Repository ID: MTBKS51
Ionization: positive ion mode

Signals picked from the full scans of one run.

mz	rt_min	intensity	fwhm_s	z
596.479	16.57	6.1e1	7	-
541.528	16.57	5.9e1	5	-
630.456	16.57	5.8e1	6	-
692.676	16.57	5.8e1	9	-
422.358	16.57	5.7e1	8	-
651.498	16.57	5.2e1	3	-
656.184	16.57	4.0e1	4	-
617.440	16.58	1.3e2	9	-
636.605	16.58	1.2e2	5	-
571.448	16.58	1.2e2	7	-
513.403	16.58	9.1e1	4	-
423.338	16.58	9.0e1	8	-
415.290	16.58	7.3e1	4	-
322.285	16.58	4.1e1	3	-
345.230	16.58	3.9e1	6	-
336.283	16.58	3.6e1	5	-
621.561	16.59	1.3e2	5	-
626.174	16.59	1.1e2	8	-
631.553	16.59	9.9e1	4	-
424.359	16.59	9.3e1	4	-
439.380	16.59	7.0e1	7	-
655.557	16.59	6.1e1	6	-
368.295	16.59	4.9e1	5	-
635.392	16.59	4.7e1	4	-
741.609	16.59	4.4e1	3	-
530.417	16.60	1.1e2	4	-
621.581	16.60	9.8e1	8	-
591.539	16.60	9.5e1	4	-
582.472	16.60	9.1e1	9	-
610.604	16.60	8.7e1	4	-
655.530	16.60	7.3e1	5	-
725.597	16.60	4.4e1	4	-
215.121	16.60	3.5e1	6	-
497.456	16.61	7.5e1	3	-
381.312	16.61	6.0e1	10	-
500.386	16.61	5.7e1	5	-
615.150	16.61	5.7e1	4	-
637.610	16.61	5.7e1	6	-
556.547	16.61	4.8e1	5	-
542.551	16.61	4.4e1	7	-
